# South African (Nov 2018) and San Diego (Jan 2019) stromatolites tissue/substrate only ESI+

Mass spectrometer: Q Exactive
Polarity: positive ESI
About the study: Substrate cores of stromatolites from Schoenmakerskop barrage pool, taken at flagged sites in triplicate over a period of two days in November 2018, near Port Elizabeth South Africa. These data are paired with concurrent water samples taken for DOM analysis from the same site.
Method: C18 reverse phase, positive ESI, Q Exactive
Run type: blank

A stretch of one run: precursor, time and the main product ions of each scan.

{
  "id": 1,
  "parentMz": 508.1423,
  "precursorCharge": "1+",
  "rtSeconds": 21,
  "masses": [153.9786, 171.9892, 210.0046, 211.0000, 228.0152, 229.0107, 285.0367, 303.0475, 359.0734],
  "heights": [30, 14, 19, 54, 10, 47, 100, 19, 65]
}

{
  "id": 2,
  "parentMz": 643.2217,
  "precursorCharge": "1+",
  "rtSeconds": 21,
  "masses": [214.0261, 232.0372, 271.0480, 289.0583, 299.0795, 327.0736, 345.0846],
  "heights": [18, 32, 57, 31, 4, 5, 100]
}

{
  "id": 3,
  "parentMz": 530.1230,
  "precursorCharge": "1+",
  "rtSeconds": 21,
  "masses": [120.0034, 172.0581, 193.9712, 194.0401, 210.0132, 221.9662, 249.9959, 250.9926, 307.0186, 325.0278, 381.0555, 382.0506, 456.0875, 530.1236],
  "heights": [11, 5, 14, 16, 5, 6, 6, 75, 100, 9, 65, 6, 6, 10]
}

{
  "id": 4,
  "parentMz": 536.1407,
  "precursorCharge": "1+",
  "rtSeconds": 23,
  "masses": [120.0030, 150.0760, 172.0577, 194.0396, 254.0193, 280.6979, 291.0588, 311.0391, 328.2936, 335.0403, 365.0896, 367.0661, 396.2031, 405.0653, 518.1118],
  "heights": [39, 5, 11, 100, 15, 5, 5, 13, 5, 8, 17, 93, 5, 7, 11]
}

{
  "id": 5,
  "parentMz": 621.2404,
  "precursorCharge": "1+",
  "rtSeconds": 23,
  "masses": [203.0603, 221.0713, 231.0919, 249.0660, 259.0868, 277.0972, 323.1028],
  "heights": [38, 17, 6, 76, 4, 14, 100]
}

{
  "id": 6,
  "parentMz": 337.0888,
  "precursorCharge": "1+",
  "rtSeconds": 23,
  "masses": [113.9861, 131.9965, 150.0072, 168.0179, 189.0180, 206.0334, 207.0286, 225.0393, 235.0864, 263.0549, 263.0818],
  "heights": [8, 10, 33, 5, 40, 19, 100, 8, 11, 8, 13]
}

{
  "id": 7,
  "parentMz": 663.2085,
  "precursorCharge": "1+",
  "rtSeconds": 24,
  "masses": [104.0703, 150.0760, 172.0581, 270.0463, 273.7458, 333.0464, 345.0872, 351.0584, 358.0385, 362.0728, 364.0525, 365.0699, 372.0558, 383.0802, 390.0657, 422.0930, 440.1032, 446.1005, 496.1290],
  "heights": [7, 12, 8, 5, 4, 12, 8, 7, 5, 5, 4, 26, 6, 11, 23, 100, 36, 4, 77]
}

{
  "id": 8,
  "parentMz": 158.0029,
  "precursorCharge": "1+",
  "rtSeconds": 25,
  "masses": [78.9971, 97.0075, 106.9918, 125.0023],
  "heights": [16, 40, 68, 100]
}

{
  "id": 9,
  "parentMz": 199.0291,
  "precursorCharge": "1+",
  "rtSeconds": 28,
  "masses": [78.9971, 97.0076, 106.9919, 125.0024, 158.0028, 176.0132],
  "heights": [7, 16, 63, 100, 62, 28]
}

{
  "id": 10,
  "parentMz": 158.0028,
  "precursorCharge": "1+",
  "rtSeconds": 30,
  "masses": [78.9971, 97.0075, 106.9918, 125.0023],
  "heights": [22, 39, 81, 100]
}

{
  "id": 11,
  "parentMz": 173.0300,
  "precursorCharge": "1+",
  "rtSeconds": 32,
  "masses": [88.9683, 90.9031, 99.0032, 105.9347, 122.0191, 123.9452, 128.9506, 131.9296, 132.0034, 146.9611, 149.9403, 150.0140],
  "heights": [4, 6, 10, 11, 60, 8, 28, 8, 24, 17, 15, 100]
}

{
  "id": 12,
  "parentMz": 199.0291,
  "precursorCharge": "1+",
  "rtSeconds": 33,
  "masses": [78.9971, 97.0075, 106.9918, 125.0024, 158.0028, 176.0132],
  "heights": [7, 15, 65, 100, 62, 29]
}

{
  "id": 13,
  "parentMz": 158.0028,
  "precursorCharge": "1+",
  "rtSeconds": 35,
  "masses": [78.9971, 97.0074, 106.9917, 125.0023],
  "heights": [21, 39, 79, 100]
}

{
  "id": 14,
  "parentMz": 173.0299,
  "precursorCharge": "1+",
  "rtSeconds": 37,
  "masses": [99.0032, 122.0191, 128.9505, 132.0034, 146.9611, 149.9403, 150.0140],
  "heights": [9, 60, 9, 24, 5, 7, 100]
}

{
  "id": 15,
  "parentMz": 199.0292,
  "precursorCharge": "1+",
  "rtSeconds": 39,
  "masses": [78.9971, 97.0075, 106.9918, 125.0024, 158.0027, 176.0132],
  "heights": [7, 16, 68, 100, 64, 31]
}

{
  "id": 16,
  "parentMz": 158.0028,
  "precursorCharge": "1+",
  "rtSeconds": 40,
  "masses": [78.9971, 97.0075, 106.9918, 125.0023],
  "heights": [19, 38, 77, 100]
}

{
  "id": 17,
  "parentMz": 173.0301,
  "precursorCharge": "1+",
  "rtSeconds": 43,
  "masses": [99.0032, 122.0191, 132.0034, 149.9404, 150.0140],
  "heights": [9, 58, 24, 5, 100]
}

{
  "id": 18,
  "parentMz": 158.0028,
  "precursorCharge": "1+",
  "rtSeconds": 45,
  "masses": [78.9971, 97.0075, 106.9918, 125.0023],
  "heights": [17, 39, 71, 100]
}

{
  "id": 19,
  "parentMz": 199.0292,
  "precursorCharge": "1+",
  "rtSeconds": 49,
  "masses": [78.9971, 97.0076, 106.9918, 125.0024, 158.0028, 176.0132],
  "heights": [7, 16, 65, 100, 68, 34]
}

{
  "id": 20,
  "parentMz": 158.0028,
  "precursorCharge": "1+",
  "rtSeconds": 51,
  "masses": [78.9971, 97.0075, 106.9918, 125.0023],
  "heights": [18, 39, 71, 100]
}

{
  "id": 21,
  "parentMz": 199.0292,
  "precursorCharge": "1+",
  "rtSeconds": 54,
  "masses": [78.9971, 97.0076, 106.9919, 125.0024, 158.0028, 176.0132],
  "heights": [7, 15, 68, 100, 63, 31]
}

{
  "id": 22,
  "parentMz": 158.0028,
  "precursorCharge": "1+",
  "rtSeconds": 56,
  "masses": [78.9971, 97.0075, 106.9918, 125.0023],
  "heights": [16, 39, 70, 100]
}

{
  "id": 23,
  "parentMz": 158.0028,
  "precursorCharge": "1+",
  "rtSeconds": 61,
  "masses": [78.9971, 97.0074, 106.9917, 125.0023],
  "heights": [16, 38, 69, 100]
}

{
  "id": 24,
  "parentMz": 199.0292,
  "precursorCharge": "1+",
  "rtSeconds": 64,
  "masses": [78.9972, 97.0075, 106.9919, 125.0024, 158.0028, 176.0132],
  "heights": [6, 15, 64, 100, 65, 29]
}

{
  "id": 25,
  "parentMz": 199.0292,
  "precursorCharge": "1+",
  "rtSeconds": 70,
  "masses": [78.9971, 97.0075, 106.9918, 125.0024, 158.0027, 176.0131],
  "heights": [6, 15, 64, 100, 66, 32]
}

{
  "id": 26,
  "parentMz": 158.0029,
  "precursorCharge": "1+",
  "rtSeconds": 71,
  "masses": [78.9971, 97.0075, 106.9918, 125.0023],
  "heights": [18, 39, 69, 100]
}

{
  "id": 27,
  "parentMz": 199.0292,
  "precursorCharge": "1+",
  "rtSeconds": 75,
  "masses": [78.9971, 97.0075, 106.9918, 125.0024, 158.0028, 176.0132],
  "heights": [6, 16, 65, 100, 65, 32]
}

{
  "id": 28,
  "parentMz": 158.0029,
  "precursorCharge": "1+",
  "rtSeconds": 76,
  "masses": [78.9971, 97.0075, 106.9918, 125.0023],
  "heights": [17, 39, 69, 100]
}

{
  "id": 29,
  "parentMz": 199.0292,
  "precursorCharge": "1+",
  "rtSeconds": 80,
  "masses": [78.9971, 97.0076, 106.9918, 125.0024, 158.0027, 176.0131],
  "heights": [7, 17, 66, 100, 66, 32]
}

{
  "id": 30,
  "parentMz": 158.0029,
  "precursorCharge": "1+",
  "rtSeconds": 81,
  "masses": [78.9971, 97.0075, 106.9918, 125.0023],
  "heights": [16, 39, 69, 100]
}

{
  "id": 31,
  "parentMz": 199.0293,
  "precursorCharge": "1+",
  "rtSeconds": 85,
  "masses": [78.9972, 97.0076, 106.9919, 125.0024, 158.0028, 176.0132],
  "heights": [8, 15, 63, 100, 62, 31]
}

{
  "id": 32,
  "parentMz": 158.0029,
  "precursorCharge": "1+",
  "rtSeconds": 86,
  "masses": [78.9971, 97.0075, 106.9918, 125.0024],
  "heights": [16, 38, 67, 100]
}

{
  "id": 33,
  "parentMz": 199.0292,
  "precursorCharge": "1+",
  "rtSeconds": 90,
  "masses": [78.9971, 97.0076, 106.9919, 125.0024, 158.0028, 176.0132],
  "heights": [6, 17, 65, 100, 65, 32]
}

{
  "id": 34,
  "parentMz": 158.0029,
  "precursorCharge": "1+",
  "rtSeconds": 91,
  "masses": [78.9971, 97.0075, 106.9918, 125.0023],
  "heights": [16, 39, 69, 100]
}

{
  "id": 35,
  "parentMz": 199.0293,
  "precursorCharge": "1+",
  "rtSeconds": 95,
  "masses": [78.9972, 97.0076, 106.9919, 125.0024, 158.0027, 176.0132],
  "heights": [7, 15, 66, 100, 69, 29]
}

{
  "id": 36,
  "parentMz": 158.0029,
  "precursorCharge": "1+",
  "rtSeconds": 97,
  "masses": [78.9971, 97.0075, 106.9918, 125.0023],
  "heights": [15, 39, 67, 100]
}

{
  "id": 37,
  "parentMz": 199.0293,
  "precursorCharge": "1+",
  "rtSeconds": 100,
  "masses": [78.9972, 97.0076, 106.9919, 125.0024, 158.0028, 176.0132],
  "heights": [8, 17, 67, 100, 63, 32]
}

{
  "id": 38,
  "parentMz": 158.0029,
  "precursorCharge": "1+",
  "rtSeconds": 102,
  "masses": [78.9971, 97.0075, 106.9918, 125.0024],
  "heights": [14, 38, 66, 100]
}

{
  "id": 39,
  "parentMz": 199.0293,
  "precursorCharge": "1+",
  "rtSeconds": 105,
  "masses": [78.9971, 97.0076, 106.9919, 125.0024, 158.0028, 176.0132],
  "heights": [7, 15, 63, 100, 64, 31]
}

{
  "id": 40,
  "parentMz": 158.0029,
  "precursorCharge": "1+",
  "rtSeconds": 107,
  "masses": [78.9971, 97.0075, 106.9918, 125.0023],
  "heights": [15, 39, 67, 100]
}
